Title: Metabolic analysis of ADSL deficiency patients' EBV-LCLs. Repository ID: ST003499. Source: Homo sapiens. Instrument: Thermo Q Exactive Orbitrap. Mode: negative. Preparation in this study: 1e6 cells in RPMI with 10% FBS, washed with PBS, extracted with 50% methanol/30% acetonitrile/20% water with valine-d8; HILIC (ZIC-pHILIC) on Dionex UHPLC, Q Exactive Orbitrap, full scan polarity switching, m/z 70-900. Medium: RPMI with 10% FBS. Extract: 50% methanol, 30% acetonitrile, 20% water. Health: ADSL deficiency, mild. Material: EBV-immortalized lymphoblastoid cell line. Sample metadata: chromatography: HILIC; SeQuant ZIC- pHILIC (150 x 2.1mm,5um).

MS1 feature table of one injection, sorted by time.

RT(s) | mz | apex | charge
592 | 166.957 | 2.3e5 | -
592 | 208.935 | 2.0e5 | -
592 | 195.906 | 2.0e5 | -
592 | 272.883 | 1.8e5 | -
592 | 122.968 | 1.8e5 | -
592 | 146.966 | 1.6e5 | -
592 | 156.943 | 1.6e5 | -
592 | 143.916 | 1.5e5 | -
592 | 117.929 | 1.3e5 | -
592 | 210.932 | 8.8e4 | -
592 | 140.035 | 7.3e4 | -
592 | 84.991 | 7.2e4 | -
592 | 99.926 | 6.7e4 | -
592 | 139.976 | 6.0e4 | -
592 | 144.030 | 6.0e4 | -
592 | 192.911 | 5.8e4 | -
592 | 286.912 | 4.7e4 | -
593 | 253.970 | 1.9e5 | -
593 | 271.119 | 5.3e4 | -
593 | 347.104 | 4.7e4 | -
594 | 148.005 | 2.6e5 | -
594 | 359.956 | 1.7e5 | -
594 | 140.919 | 1.4e5 | -
594 | 282.977 | 1.0e5 | -
594 | 283.974 | 9.8e4 | -
594 | 231.987 | 9.4e4 | -
594 | 191.995 | 9.0e4 | -
594 | 271.061 | 5.5e4 | -
594 | 420.119 | 5.1e4 | -
594 | 172.992 | 5.0e4 | -
595 | 78.919 | 2.6e5 | -
595 | 239.014 | 2.2e5 | -
595 | 252.884 | 1.2e5 | -
595 | 285.064 | 9.8e4 | -
595 | 224.763 | 8.6e4 | -
595 | 249.109 | 8.1e4 | -
595 | 310.902 | 6.4e4 | -
595 | 329.103 | 6.3e4 | -
595 | 288.076 | 5.8e4 | -
597 | 173.957 | 4.4e5 | -
597 | 235.954 | 2.0e5 | -
597 | 319.941 | 1.5e5 | -
597 | 126.905 | 1.5e5 | -
597 | 192.990 | 1.2e5 | -
597 | 313.932 | 8.2e4 | -
597 | 234.922 | 7.5e4 | -
597 | 411.090 | 6.6e4 | -
597 | 344.979 | 6.3e4 | -
597 | 262.908 | 4.8e4 | -
597 | 400.868 | 4.7e4 | -
598 | 232.925 | 5.2e5 | -
598 | 162.960 | 3.7e5 | -
598 | 228.932 | 3.1e5 | -
598 | 174.955 | 2.8e5 | -
598 | 94.984 | 7.7e4 | -
598 | 425.906 | 6.4e4 | -
598 | 134.973 | 5.3e4 | -
598 | 160.849 | 5.0e4 | -
598 | 312.012 | 4.8e4 | -
598 | 328.880 | 4.6e4 | -
598 | 312.915 | 4.6e4 | -
599 | 193.035 | 1.7e5 | -
599 | 334.897 | 8.9e4 | -
599 | 222.915 | 7.7e4 | -
600 | 128.035 | 5.8e5 | -
600 | 80.917 | 2.7e5 | -
600 | 142.917 | 1.6e5 | -
600 | 254.882 | 1.3e5 | -
600 | 174.962 | 7.3e4 | -
600 | 269.249 | 4.6e4 | -
602 | 142.051 | 2.3e5 | -
602 | 276.064 | 1.9e5 | -
602 | 378.973 | 7.0e4 | -
602 | 105.019 | 4.7e4 | -
603 | 187.061 | 1.8e5 | -
603 | 96.985 | 1.1e5 | -
603 | 313.001 | 1.0e5 | -
603 | 94.993 | 9.5e4 | -
603 | 298.046 | 6.6e4 | -
603 | 139.040 | 5.5e4 | -
603 | 211.061 | 4.4e4 | -
604 | 230.040 | 2.7e5 | -
604 | 273.008 | 2.5e5 | -
604 | 322.114 | 1.2e5 | -
604 | 366.152 | 1.0e5 | -
604 | 397.070 | 9.3e4 | -
604 | 251.149 | 6.8e4 | -
604 | 251.026 | 6.0e4 | -
604 | 227.129 | 5.3e4 | -
604 | 281.003 | 5.0e4 | -
605 | 207.036 | 4.5e5 | -
605 | 357.077 | 2.2e5 | -
605 | 397.005 | 1.2e5 | -
605 | 196.054 | 8.6e4 | -
605 | 94.984 | 6.2e4 | -
605 | 219.143 | 4.8e4 | -
605 | 163.077 | 4.5e4 | -
605 | 181.014 | 4.5e4 | -
607 | 335.095 | 4.0e5 | 1
607 | 125.900 | 3.3e5 | -
607 | 503.147 | 1.5e5 | -
607 | 114.936 | 7.7e4 | -
608 | 145.071 | 4.1e5 | -
608 | 243.027 | 1.2e5 | -
608 | 331.072 | 9.2e4 | -
608 | 334.106 | 9.1e4 | -
608 | 174.077 | 5.6e4 | -
609 | 239.077 | 3.9e5 | -
609 | 403.556 | 2.9e5 | 2
609 | 524.201 | 1.5e5 | -
609 | 504.148 | 8.9e4 | -
609 | 128.072 | 7.7e4 | -
609 | 159.030 | 7.6e4 | -
609 | 149.061 | 7.5e4 | -
609 | 185.042 | 6.9e4 | -
609 | 329.125 | 6.5e4 | -
609 | 151.076 | 6.3e4 | -
610 | 145.084 | 2.5e5 | -
610 | 817.268 | 1.9e5 | 1
610 | 329.078 | 1.4e5 | -
610 | 808.120 | 1.3e5 | -
610 | 265.021 | 8.7e4 | -
610 | 208.098 | 7.3e4 | -
612 | 649.217 | 5.8e5 | 1
612 | 356.150 | 3.4e5 | -
612 | 107.025 | 2.9e5 | -
612 | 475.148 | 1.3e5 | -
612 | 643.199 | 1.1e5 | -
612 | 213.049 | 8.3e4 | -
612 | 244.119 | 8.1e4 | -
613 | 103.999 | 5.3e5 | -
613 | 112.986 | 4.4e5 | -
613 | 101.072 | 4.4e5 | -
613 | 109.041 | 2.1e5 | -
613 | 329.087 | 9.7e4 | -
613 | 249.171 | 8.1e4 | -
613 | 144.078 | 6.9e4 | -
614 | 125.036 | 5.4e5 | -
614 | 125.900 | 4.7e5 | -
614 | 201.019 | 3.9e5 | -
614 | 97.041 | 2.5e5 | -
614 | 803.252 | 1.4e5 | -
615 | 145.042 | 3.4e5 | -
615 | 371.131 | 2.1e5 | -
615 | 145.075 | 2.1e5 | -
615 | 183.018 | 1.2e5 | -
615 | 227.093 | 1.2e5 | -
615 | 692.253 | 8.8e4 | -
617 | 145.081 | 3.4e5 | -
617 | 635.200 | 2.6e5 | 1
617 | 115.921 | 8.7e4 | -
618 | 111.020 | 5.1e5 | -
618 | 145.078 | 4.3e5 | -
618 | 467.149 | 3.6e5 | 1
618 | 145.086 | 1.3e5 | -
618 | 215.029 | 1.1e5 | -
618 | 156.030 | 6.3e4 | -
619 | 621.185 | 1.3e5 | -
619 | 223.134 | 1.2e5 | -
619 | 214.049 | 1.1e5 | -
619 | 263.100 | 1.1e5 | -
619 | 241.108 | 6.0e4 | -
621 | 95.025 | 2.6e5 | -
621 | 132.043 | 2.4e5 | -
621 | 453.133 | 1.0e5 | -
621 | 131.062 | 9.2e4 | -
621 | 187.004 | 8.9e4 | -
621 | 94.971 | 5.1e4 | -
621 | 260.129 | 5.0e4 | -
622 | 285.082 | 4.9e5 | -
622 | 86.025 | 2.0e5 | -
622 | 321.080 | 1.9e5 | -
622 | 357.077 | 1.1e5 | -
622 | 489.131 | 8.9e4 | -
622 | 181.014 | 6.1e4 | -
622 | 325.126 | 5.7e4 | -
622 | 108.046 | 5.1e4 | -
622 | 219.088 | 5.0e4 | -
622 | 158.046 | 4.6e4 | -
623 | 305.012 | 4.9e5 | -
623 | 193.021 | 1.5e5 | -
623 | 343.062 | 1.4e5 | -
623 | 82.030 | 1.2e5 | -
623 | 249.055 | 1.0e5 | -
623 | 177.023 | 1.0e5 | -
623 | 94.993 | 9.9e4 | -
623 | 346.995 | 5.6e4 | -
623 | 183.066 | 5.3e4 | -
623 | 268.740 | 5.1e4 | -
623 | 342.135 | 4.8e4 | -
623 | 160.849 | 4.8e4 | -
623 | 99.028 | 4.8e4 | -
624 | 307.009 | 5.6e4 | -
624 | 201.041 | 4.8e4 | -
624 | 352.136 | 4.8e4 | -
624 | 115.060 | 4.7e4 | -
624 | 123.045 | 4.6e4 | -
624 | 83.014 | 4.5e4 | -
626 | 125.900 | 3.0e5 | -
626 | 273.008 | 1.9e5 | -
626 | 258.993 | 1.3e5 | -
626 | 122.968 | 1.1e5 | -
626 | 216.024 | 1.1e5 | -
626 | 313.001 | 1.0e5 | -
626 | 219.167 | 9.2e4 | -
626 | 341.109 | 8.6e4 | -
626 | 298.985 | 7.9e4 | -
626 | 397.005 | 7.6e4 | -
626 | 83.036 | 6.9e4 | -
626 | 378.973 | 6.9e4 | -
626 | 141.019 | 6.0e4 | -
626 | 297.135 | 5.8e4 | -
626 | 241.012 | 5.6e4 | -
626 | 87.020 | 5.3e4 | -
626 | 139.040 | 4.8e4 | -
626 | 383.054 | 4.8e4 | -
626 | 253.218 | 4.6e4 | -
627 | 76.970 | 3.8e5 | -
627 | 174.955 | 2.7e5 | -
627 | 80.917 | 2.4e5 | -
627 | 176.817 | 1.1e5 | -
627 | 180.813 | 9.9e4 | -
627 | 222.765 | 7.7e4 | -
627 | 224.763 | 5.9e4 | -
627 | 148.040 | 5.9e4 | -
627 | 269.103 | 5.5e4 | -
627 | 239.093 | 5.0e4 | -
627 | 283.155 | 4.8e4 | -
627 | 139.077 | 4.7e4 | -
628 | 154.947 | 4.7e5 | -
628 | 173.957 | 3.6e5 | 1
628 | 162.960 | 3.2e5 | -
628 | 228.932 | 2.1e5 | -
628 | 184.968 | 2.0e5 | -
628 | 124.007 | 9.5e4 | -
628 | 222.915 | 8.1e4 | -
628 | 140.978 | 8.1e4 | -
628 | 177.040 | 7.5e4 | -
628 | 94.984 | 6.7e4 | -
628 | 207.087 | 6.5e4 | -
628 | 302.073 | 5.9e4 | -
628 | 112.999 | 5.1e4 | -
628 | 226.109 | 4.9e4 | -
628 | 262.908 | 4.7e4 | -
629 | 116.929 | 4.7e5 | -
629 | 232.925 | 4.6e5 | -
629 | 96.977 | 3.7e5 | -
629 | 78.919 | 2.0e5 | -
629 | 156.943 | 1.5e5 | -
629 | 126.905 | 1.4e5 | -
629 | 331.556 | 1.3e5 | -
629 | 142.917 | 1.2e5 | -
629 | 140.919 | 1.1e5 | -
629 | 254.882 | 1.1e5 | -
629 | 188.939 | 1.1e5 | -
629 | 195.906 | 1.0e5 | -
629 | 272.884 | 9.9e4 | -
629 | 206.047 | 9.3e4 | -
629 | 146.966 | 8.5e4 | -
629 | 313.931 | 8.1e4 | -
629 | 294.904 | 7.5e4 | -
629 | 169.051 | 5.9e4 | -
629 | 192.911 | 5.6e4 | -
629 | 155.947 | 5.4e4 | -
629 | 183.103 | 5.3e4 | -
629 | 310.903 | 5.2e4 | -
629 | 172.025 | 4.7e4 | -
629 | 334.897 | 4.5e4 | -
631 | 74.025 | 3.4e5 | -
631 | 235.954 | 2.0e5 | -
631 | 166.957 | 1.3e5 | -
631 | 252.884 | 1.1e5 | -
631 | 390.021 | 1.0e5 | -
631 | 111.045 | 7.8e4 | -
631 | 206.950 | 7.7e4 | -
631 | 686.101 | 7.4e4 | -
631 | 283.079 | 7.3e4 | -
631 | 233.924 | 6.8e4 | -
631 | 140.986 | 6.1e4 | -
631 | 255.088 | 5.2e4 | -
631 | 277.145 | 5.0e4 | -
632 | 411.091 | 7.4e4 | -
632 | 117.929 | 6.7e4 | -
632 | 163.113 | 4.6e4 | -
633 | 368.038 | 4.1e5 | 1
633 | 350.041 | 3.0e5 | -
633 | 278.001 | 3.0e5 | -
633 | 372.023 | 1.4e5 | -
633 | 208.935 | 9.7e4 | -
633 | 273.992 | 8.3e4 | -
633 | 245.103 | 7.6e4 | -
633 | 102.020 | 6.7e4 | -
633 | 269.213 | 6.1e4 | -
633 | 170.090 | 5.6e4 | -
633 | 271.119 | 4.7e4 | -
634 | 99.045 | 3.0e5 | -
634 | 199.007 | 1.6e5 | -
634 | 229.072 | 1.4e5 | -
634 | 219.187 | 1.1e5 | -
634 | 675.123 | 1.0e5 | -
634 | 174.077 | 9.5e4 | -
634 | 293.082 | 9.4e4 | -
634 | 244.119 | 9.3e4 | -
634 | 114.936 | 9.2e4 | -
634 | 245.067 | 8.4e4 | -
634 | 321.131 | 8.4e4 | -
634 | 332.003 | 7.7e4 | -
634 | 216.088 | 7.3e4 | -
634 | 126.056 | 7.2e4 | -
634 | 697.105 | 7.1e4 | -
634 | 200.056 | 6.9e4 | -
634 | 74.994 | 6.5e4 | -
634 | 257.103 | 6.2e4 | -
634 | 209.067 | 6.1e4 | -
636 | 653.141 | 2.7e5 | 1
636 | 184.061 | 2.5e5 | -
636 | 189.040 | 1.8e5 | -
636 | 189.077 | 1.3e5 | -
636 | 124.040 | 1.2e5 | -
636 | 515.091 | 1.0e5 | -
636 | 322.072 | 7.5e4 | -
636 | 143.046 | 7.5e4 | -
636 | 116.935 | 6.6e4 | -
636 | 257.067 | 6.4e4 | -
636 | 171.078 | 6.2e4 | -
637 | 105.936 | 5.6e5 | -
637 | 306.026 | 2.1e5 | -
637 | 196.867 | 1.6e5 | -
637 | 424.034 | 1.5e5 | -
637 | 519.076 | 1.3e5 | -
637 | 344.024 | 1.3e5 | -
637 | 153.533 | 1.3e5 | -
637 | 111.009 | 9.5e4 | -
637 | 205.072 | 8.2e4 | -
637 | 129.541 | 8.2e4 | -
638 | 140.072 | 5.4e5 | -
638 | 635.144 | 4.3e5 | 1
638 | 173.045 | 3.1e5 | -
638 | 321.088 | 1.8e5 | -
638 | 304.061 | 1.7e5 | -
638 | 262.087 | 1.6e5 | -
638 | 135.541 | 1.5e5 | -
638 | 366.991 | 1.3e5 | -
638 | 231.087 | 1.2e5 | -
638 | 666.130 | 9.8e4 | -
638 | 418.070 | 5.5e4 | -
639 | 146.055 | 4.0e5 | -
639 | 305.045 | 3.3e5 | -
639 | 76.521 | 3.2e5 | -
639 | 146.034 | 2.8e5 | -
639 | 215.056 | 2.3e5 | -
639 | 657.126 | 2.2e5 | -
639 | 367.991 | 2.0e5 | -
639 | 78.959 | 1.9e5 | -
639 | 228.099 | 1.4e5 | -
639 | 254.079 | 1.1e5 | -
639 | 260.089 | 1.1e5 | -
639 | 330.054 | 1.1e5 | -
639 | 386.004 | 1.1e5 | -
639 | 259.082 | 6.1e4 | -
639 | 197.057 | 4.9e4 | -
641 | 146.093 | 2.3e5 | -
641 | 188.963 | 2.3e5 | -
641 | 493.109 | 1.8e5 | -
641 | 257.078 | 1.8e5 | -
641 | 122.033 | 1.7e5 | -
641 | 71.014 | 1.7e5 | -
641 | 194.869 | 1.6e5 | -
641 | 184.002 | 1.5e5 | -
641 | 288.067 | 1.4e5 | -
641 | 369.987 | 1.2e5 | -
641 | 406.002 | 5.6e4 | -
641 | 368.989 | 5.6e4 | -
642 | 125.900 | 3.9e5 | -
642 | 202.003 | 3.9e5 | -
642 | 329.062 | 3.0e5 | -
642 | 306.018 | 2.8e5 | -
642 | 250.093 | 2.2e5 | -
642 | 200.986 | 1.2e5 | -
642 | 388.001 | 6.4e4 | -
643 | 497.094 | 5.4e5 | -
643 | 293.099 | 5.1e5 | -
643 | 357.135 | 3.0e5 | -
643 | 306.048 | 2.3e5 | -
643 | 258.039 | 1.3e5 | -
643 | 234.979 | 1.2e5 | -
643 | 247.082 | 4.9e4 | -
643 | 310.078 | 4.7e4 | -
644 | 809.156 | 4.3e5 | 1
644 | 129.019 | 3.3e5 | -
644 | 831.138 | 1.9e5 | -
644 | 144.067 | 1.8e5 | -
644 | 205.160 | 1.3e5 | -
644 | 679.107 | 1.2e5 | -
644 | 141.056 | 1.2e5 | -
644 | 491.077 | 6.0e4 | -
644 | 216.830 | 5.4e4 | -
646 | 331.046 | 1.7e5 | -
646 | 183.971 | 1.6e5 | -
646 | 125.097 | 1.1e5 | -
